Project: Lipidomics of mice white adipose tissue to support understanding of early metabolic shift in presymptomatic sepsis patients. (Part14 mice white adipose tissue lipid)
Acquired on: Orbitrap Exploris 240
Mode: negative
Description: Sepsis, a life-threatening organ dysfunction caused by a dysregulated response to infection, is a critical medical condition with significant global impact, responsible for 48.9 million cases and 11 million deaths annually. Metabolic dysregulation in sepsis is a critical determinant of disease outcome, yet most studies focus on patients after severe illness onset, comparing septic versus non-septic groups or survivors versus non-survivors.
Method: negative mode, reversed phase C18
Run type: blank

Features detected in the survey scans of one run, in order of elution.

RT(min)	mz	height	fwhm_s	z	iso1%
13.33	607.197	4.9e4	35	-	-
13.33	631.819	4.1e4	7	-	-
13.33	284.899	3.8e4	6	-	-
13.33	227.496	3.5e4	12	-	-
13.33	508.122	3.5e4	9	-	-
13.33	476.086	3.4e4	6	-	-
13.33	248.849	3.4e4	7	-	-
13.33	246.852	3.1e4	7	-	-
13.33	563.834	2.9e4	6	-	-
13.33	353.200	2.7e4	6	-	-
13.34	498.847	5.6e4	14	-	-
13.34	1173.291	4.7e4	7	-	-
13.34	354.913	4.0e4	12	-	-
13.34	227.931	3.0e4	3	-	-
13.35	299.919	5.0e4	20	-	-
13.35	627.551	4.9e4	12	-	-
13.35	482.811	4.0e4	16	-	-
13.36	419.074	3.8e4	10	-	-
13.36	557.816	3.6e4	16	-	-
13.36	546.183	3.5e4	11	-	-
13.36	598.853	3.4e4	7	-	-
13.37	609.194	5.1e4	24	-	-
13.37	1027.251	4.6e4	15	-	-
13.37	250.847	2.8e4	5	-	-
13.37	343.894	2.7e4	6	-	-
13.39	744.139	6.0e4	76	-	-
13.39	462.116	4.9e4	30	-	-
13.39	706.821	3.9e4	5	-	-
13.40	595.121	5.0e4	12	-	-
13.40	379.935	4.2e4	4	-	-
13.40	203.060	4.2e4	49	-	-
13.40	566.835	4.1e4	52	-	-
13.40	459.327	4.0e4	10	-	-
13.40	208.936	3.1e4	9	-	-
13.41	745.138	5.5e4	23	-	-
13.41	417.077	5.2e4	27	-	-
13.41	243.956	2.7e4	13	-	-
13.42	254.917	4.8e4	94	-	-
13.42	456.861	4.1e4	9	-	-
13.42	660.824	3.9e4	11	-	-
13.42	634.823	3.7e4	15	-	-
13.42	1099.271	3.7e4	9	-	-
13.43	1025.253	4.2e4	14	-	-
13.43	1108.109	3.5e4	11	-	-
13.43	243.947	3.2e4	9	-	-
13.44	569.846	5.1e4	27	-	-
13.44	732.308	4.7e4	11	-	-
13.44	608.331	4.5e4	39	-	-
13.44	599.871	3.6e4	8	-	-
13.44	592.836	3.4e4	41	-	-
13.44	445.084	2.8e4	8	-	-
13.45	1318.279	4.8e4	8	-	-
13.45	686.773	3.4e4	9	-	-
13.46	1247.308	5.2e4	7	-	-
13.46	502.858	4.5e4	3	-	-
13.46	419.074	3.5e4	6	-	-
13.46	234.912	3.4e4	20	-	-
13.46	1026.252	3.4e4	14	-	-
13.46	389.891	3.4e4	4	-	-
13.46	309.174	3.1e4	9	-	-
13.47	712.837	4.6e4	33	-	-
13.47	1250.308	4.4e4	9	-	-
13.47	262.893	3.1e4	5	-	-
13.47	342.825	2.8e4	5	-	-
13.48	879.213	4.7e4	49	-	-
13.48	355.158	4.2e4	16	-	-
13.48	362.873	3.8e4	20	-	-
13.48	1081.187	3.6e4	8	-	-
13.49	204.980	3.2e4	13	-	-
13.49	305.899	3.0e4	7	-	-
13.49	384.161	2.8e4	10	-	-
13.49	201.941	2.5e4	5	-	-
13.51	584.206	3.8e4	16	-	-
13.51	564.148	3.6e4	6	-	-
13.51	546.183	3.4e4	5	-	-
13.51	407.187	3.1e4	5	-	-
13.51	412.192	3.0e4	8	-	-
13.51	384.862	2.9e4	9	-	-
13.52	695.546	5.3e4	14	-	-
13.52	524.849	4.0e4	20	-	-
13.52	266.968	3.5e4	39	-	-
13.52	375.877	3.3e4	19	-	-
13.53	718.855	3.1e4	7	-	-
13.53	455.862	3.0e4	43	-	-
13.54	643.851	3.3e4	5	-	-
13.54	563.833	3.0e4	7	-	-
13.54	593.853	2.5e4	8	-	-
13.55	326.904	4.1e4	43	-	-
13.55	385.879	3.5e4	5	-	-
13.55	1100.272	3.1e4	20	-	-
13.56	1110.112	4.5e4	4	-	-
13.56	462.879	4.1e4	91	-	-
13.56	706.821	2.9e4	20	-	-
13.57	1108.110	4.1e4	5	-	-
13.58	383.189	3.4e4	18	-	-
13.58	443.831	3.1e4	5	-	-
13.58	954.233	3.1e4	6	-	-
13.58	596.010	2.6e4	8	-	-
13.59	656.160	4.1e4	12	-	-
13.59	411.881	3.9e4	105	-	-
13.59	557.816	3.9e4	8	-	-
13.59	203.844	3.0e4	47	-	-
13.59	262.892	2.4e4	9	-	-
13.59	559.818	2.4e4	55	-	-
13.60	550.798	5.0e4	18	-	-
13.60	315.075	4.8e4	17	-	-
13.60	316.887	4.0e4	25	-	-
13.60	323.900	3.8e4	9	-	-
13.60	305.927	3.7e4	28	-	-
13.60	241.883	3.4e4	11	-	-
13.60	208.936	3.3e4	11	-	-
13.60	625.803	3.3e4	21	-	-
13.60	387.875	3.2e4	18	-	-
13.60	449.312	3.2e4	9	-	-
13.60	302.899	3.1e4	55	-	-
13.60	1107.109	2.9e4	10	-	-
13.60	274.960	2.8e4	12	-	-
13.60	515.114	2.5e4	5	-	-
13.60	259.897	2.4e4	14	-	-
13.60	381.858	2.4e4	10	-	-
13.61	448.099	5.9e4	37	-	-
13.61	1276.156	5.2e4	3	-	-
13.61	1293.122	4.8e4	4	-	-
13.61	598.516	3.3e4	12	-	-
13.61	389.891	2.8e4	6	-	-
13.61	383.353	2.6e4	12	-	-
13.61	736.012	2.4e4	5	-	-
13.62	225.025	4.6e4	35	-	-
13.62	227.795	3.2e4	20	-	-
13.62	541.839	2.8e4	32	-	-
13.62	272.959	2.7e4	17	-	-
13.62	562.823	2.6e4	3	-	-
13.62	508.122	2.4e4	8	-	-
13.64	252.916	2.8e4	19	-	-
13.64	589.838	2.6e4	14	-	-
13.64	227.967	2.6e4	11	-	-
13.64	468.896	2.4e4	26	-	-
13.65	728.341	3.4e4	9	-	-
13.65	730.341	2.8e4	4	-	-
13.65	1026.253	2.6e4	17	-	-
13.66	243.947	2.8e4	6	-	-
13.67	563.833	3.3e4	55	-	-
13.67	284.898	2.3e4	7	-	-
13.67	317.965	2.3e4	5	-	-
13.68	492.898	4.9e4	35	-	-
13.68	637.832	4.4e4	9	-	-
13.68	954.234	2.8e4	5	-	-
13.69	445.085	2.4e4	34	-	-
13.70	1106.111	3.3e4	11	-	-
13.70	1101.270	2.5e4	11	-	-
13.71	1182.127	3.4e4	15	1	74
13.71	774.809	2.4e4	9	-	-
13.72	233.915	3.9e4	12	-	-
13.72	299.905	3.1e4	20	-	-
13.72	355.158	2.8e4	16	-	-
13.72	358.860	2.5e4	13	-	-
13.72	384.861	2.5e4	13	-	-
13.72	627.550	2.4e4	9	-	-
13.73	723.577	2.6e4	15	-	-
13.73	708.826	2.4e4	10	-	-
13.75	506.132	3.3e4	11	-	-
13.75	660.824	3.2e4	47	-	-
13.75	564.148	2.7e4	20	-	-
13.75	731.312	2.6e4	16	-	-
13.75	614.228	2.6e4	13	-	-
13.75	378.275	2.4e4	10	-	-
13.76	692.787	2.6e4	9	-	-
13.76	734.828	2.5e4	5	-	-
13.77	222.811	3.1e4	24	-	-
13.77	306.937	2.8e4	53	-	-
13.78	420.068	3.2e4	16	-	-
13.78	1025.251	2.3e4	14	-	-
13.79	311.944	2.6e4	9	-	-
13.79	348.879	2.4e4	32	-	-
13.80	211.831	2.6e4	15	-	-
13.80	584.206	2.5e4	10	-	-
13.81	262.892	2.4e4	11	-	-
13.82	709.562	3.0e4	4	-	-
13.82	217.850	2.9e4	24	-	-
13.83	965.194	2.5e4	4	-	-
13.83	515.114	2.5e4	24	-	-
13.83	619.787	2.4e4	9	-	-
13.84	692.789	2.6e4	9	-	-
13.84	285.853	2.6e4	41	-	-
13.84	228.903	2.3e4	11	-	-
13.86	593.853	2.4e4	16	-	-
13.87	443.865	2.7e4	16	-	-
13.87	667.514	2.4e4	12	-	-
13.88	689.266	3.6e4	55	-	-
13.89	691.263	2.7e4	6	-	-
13.89	331.979	2.7e4	14	-	-
13.91	343.894	2.5e4	71	-	-
13.92	965.195	2.8e4	25	-	-
13.92	469.913	2.3e4	20	-	-
13.93	1347.227	5.8e4	5	1	122
13.93	1237.279	5.6e4	5	1	113
13.93	1364.138	5.3e4	3	-	-
13.93	1366.143	4.4e4	4	1	110
13.93	497.846	2.8e4	17	-	-
13.93	463.114	2.6e4	101	-	-
13.93	381.858	2.6e4	19	-	-
13.94	1346.222	4.3e4	3	-	-
13.94	320.886	2.9e4	49	-	-
13.94	234.912	2.8e4	66	-	-
13.94	774.807	2.6e4	5	-	-
13.94	244.888	2.4e4	12	-	-
13.94	271.007	2.4e4	21	-	-
13.94	461.159	2.3e4	15	-	-
13.94	201.941	2.3e4	7	-	-
13.95	1115.212	2.5e4	3	-	-
13.96	1192.163	6.0e4	3	1	109
13.96	1264.177	3.0e4	4	-	-
13.96	1184.133	2.8e4	3	-	-
13.98	1204.193	3.1e4	3	1	81
13.98	293.884	2.6e4	13	-	-
13.98	223.985	2.3e4	20	-	-
13.99	435.894	2.5e4	20	-	-
13.99	369.905	2.4e4	14	-	-
14.00	365.140	2.6e4	6	-	-
14.00	585.981	2.4e4	21	-	-
14.01	1395.293	2.6e4	9	-	-
14.01	228.963	2.4e4	11	-	-
14.01	667.515	2.4e4	5	-	-
14.03	654.579	5.3e4	7	-	-
14.03	627.557	3.8e4	10	1	44
14.03	705.577	2.6e4	7	-	-
14.04	967.195	2.4e4	5	-	-
14.05	679.368	2.3e4	15	-	-
14.06	655.582	2.3e4	5	-	-
14.07	596.010	2.6e4	67	-	-
14.09	581.526	5.6e4	63	-	-
14.10	723.578	2.9e4	14	-	-
14.10	491.830	2.8e4	41	-	-
14.11	358.860	2.5e4	19	-	-
14.11	478.800	2.4e4	11	-	-
14.12	278.908	3.3e4	50	-	-
14.12	695.547	2.8e4	28	-	-
14.13	557.815	2.9e4	14	-	-
14.14	342.824	2.7e4	43	-	-
14.16	241.883	2.4e4	13	-	-
14.17	698.293	2.9e4	59	-	-
14.17	732.177	2.5e4	11	-	-
14.18	227.796	2.6e4	16	-	-
14.18	381.858	2.4e4	16	-	-
14.19	1425.191	5.4e4	5	1	64
14.19	1338.316	3.3e4	3	1	123
14.21	1389.315	4.6e4	4	1	119
14.21	1311.299	4.5e4	3	-	-
14.21	1421.248	4.2e4	3	1	109
14.21	1316.296	3.9e4	3	-	-
14.21	1439.167	3.0e4	3	1	125
14.22	387.876	2.6e4	18	-	-
14.22	1420.243	2.6e4	3	-	-
14.24	766.401	3.7e4	7	-	-
14.24	666.060	2.7e4	7	-	-
14.25	343.909	2.4e4	7	-	-
14.25	711.838	2.3e4	5	-	-
14.25	768.400	2.3e4	3	-	-
14.26	756.372	5.7e4	5	-	-
14.26	289.939	2.4e4	38	-	-
14.27	599.870	3.5e4	39	-	-
14.27	709.563	2.6e4	7	-	-
14.27	500.141	2.6e4	36	-	-
14.28	591.838	2.6e4	21	-	-
14.28	627.805	2.6e4	20	-	-
14.28	279.857	2.4e4	13	-	-
14.29	508.122	2.5e4	38	-	-
14.30	1266.185	4.4e4	3	1	114
14.32	699.807	2.6e4	20	-	-
14.33	692.789	2.8e4	21	-	-
14.33	384.862	2.4e4	36	-	-
14.33	353.200	2.4e4	19	-	-
14.33	679.368	2.3e4	9	-	-
14.34	308.918	2.8e4	7	-	-
14.34	702.810	2.8e4	54	-	-
14.35	631.819	3.9e4	50	-	-
14.35	588.828	2.7e4	20	-	-
14.36	765.625	5.6e4	8	1	53
14.36	691.537	3.5e4	20	-	-
14.36	541.839	2.3e4	30	-	-
14.37	241.882	2.5e4	8	-	-
14.38	677.545	3.4e4	51	-	-
14.38	754.656	3.3e4	6	-	-
14.38	322.904	2.9e4	29	-	-
14.38	457.879	2.7e4	14	-	-
14.38	708.827	2.7e4	20	-	-
14.38	375.877	2.5e4	47	-	-
14.38	524.849	2.3e4	17	-	-
14.39	537.900	2.7e4	10	-	-
14.39	774.809	2.6e4	15	-	-
14.39	721.795	2.5e4	8	-	-
14.39	562.824	2.4e4	4	-	-
14.40	305.900	3.0e4	49	-	-
14.40	550.799	2.8e4	29	-	-
14.40	438.874	2.5e4	14	-	-
14.40	653.810	2.5e4	11	-	-
14.40	443.865	2.4e4	23	-	-
14.41	557.817	3.3e4	5	-	-
14.41	724.803	2.5e4	17	-	-
14.41	378.275	2.5e4	7	-	-
14.41	473.851	2.4e4	14	-	-
14.41	585.822	2.4e4	13	-	-
14.44	1413.339	3.7e4	3	1	104
14.44	728.640	3.1e4	6	-	-
14.44	547.857	2.8e4	5	-	-
14.44	667.857	2.7e4	16	-	-
14.44	625.804	2.6e4	17	-	-
14.45	1463.333	3.5e4	3	1	120
14.45	634.823	3.2e4	15	-	-
14.45	728.814	2.6e4	6	-	-
14.46	1387.319	4.4e4	5	1	128
14.46	1385.318	3.6e4	3	-	-
14.46	880.215	3.1e4	11	-	-
14.46	285.853	2.5e4	11	-	-
14.47	564.148	2.6e4	18	-	-
14.47	521.853	2.6e4	13	-	-
14.49	690.261	5.5e4	51	-	-
14.49	216.937	4.9e4	6	-	-
14.49	262.892	2.4e4	40	-	-
14.50	278.907	2.8e4	26	-	-
14.50	466.161	2.5e4	11	-	-
14.51	515.114	2.6e4	10	-	-
14.51	706.820	2.5e4	11	-	-
14.52	656.160	2.7e4	59	-	-
14.52	243.947	2.4e4	23	-	-
14.54	598.854	4.2e4	14	-	-
14.54	657.157	2.5e4	4	-	-
14.56	366.905	2.8e4	21	-	-
14.56	456.879	2.6e4	17	-	-
14.56	222.811	2.5e4	20	-	-
14.58	416.846	2.9e4	59	-	-
14.58	585.982	2.5e4	10	-	-
14.59	1342.198	5.0e4	3	1	82
14.59	1340.204	4.2e4	3	1	78
14.59	592.836	3.0e4	17	-	-
14.59	646.855	2.6e4	9	-	-
14.59	458.129	2.5e4	9	-	-
14.59	500.141	2.4e4	39	-	-
14.60	1345.198	2.7e4	3	-	-
14.60	1026.254	2.4e4	7	-	-
14.61	217.850	2.9e4	30	-	-
14.61	364.877	2.5e4	9	-	-
14.61	721.414	2.4e4	5	-	-
14.63	712.646	4.7e4	4	-	-
14.63	720.282	2.8e4	40	-	-
14.63	738.661	2.5e4	7	-	-
14.66	560.886	3.2e4	74	-	-
14.66	290.934	2.4e4	37	-	-
14.67	523.850	2.3e4	66	-	-
14.69	537.900	2.7e4	5	-	-
14.69	249.965	2.5e4	34	-	-
14.69	252.916	2.4e4	39	-	-
14.69	456.879	2.4e4	30	-	-
14.70	802.816	2.6e4	24	-	-
14.70	250.145	2.4e4	10	-	-
14.71	686.773	3.1e4	72	-	-
14.71	588.826	3.0e4	17	-	-
14.71	492.362	2.5e4	13	-	-
14.72	384.861	2.5e4	13	-	-
14.72	317.965	2.5e4	49	-	-
14.73	574.849	2.5e4	9	-	-
14.73	331.979	2.4e4	107	-	-
14.75	784.403	5.1e4	4	-	-
14.75	447.143	2.4e4	5	-	-
14.76	559.819	3.3e4	9	-	-
14.76	230.900	2.5e4	28	-	-
14.77	786.402	5.2e4	5	1	49
14.77	438.874	2.5e4	13	-	-
14.78	879.214	4.1e4	129	-	-
14.78	541.838	2.4e4	11	-	-
14.79	793.657	3.1e4	20	-	-
14.79	609.558	2.9e4	18	-	-
14.79	298.156	2.7e4	62	-	-
14.79	724.801	2.6e4	5	-	-
14.80	322.904	3.3e4	118	-	-
14.80	794.658	3.0e4	15	-	-
14.81	387.875	3.1e4	64	-	-
14.81	422.230	2.9e4	13	-	-
14.81	822.749	2.7e4	8	-	-
14.81	509.118	2.6e4	9	-	-
14.82	491.830	2.6e4	38	-	-
14.82	735.845	2.6e4	3	-	-
14.82	699.806	2.6e4	17	-	-
14.82	239.067	2.3e4	11	-	-
14.83	394.891	5.9e4	141	-	-
14.83	626.584	5.5e4	4	-	-
14.83	599.565	4.6e4	3	-	-
14.83	825.414	4.5e4	3	-	-
14.83	272.959	2.7e4	97	-	-
14.83	420.069	2.5e4	18	-	-
14.86	308.917	3.7e4	8	-	-
14.86	227.931	2.3e4	22	-	-
14.87	295.955	2.6e4	19	-	-
14.88	754.761	2.5e4	5	-	-
14.88	712.645	2.3e4	11	-	-
14.89	410.812	6.0e4	214	-	-
14.89	381.858	2.6e4	26	-	-
14.89	445.085	2.6e4	59	-	-
14.90	746.643	3.0e4	5	-	-
14.90	894.511	2.6e4	18	-	-
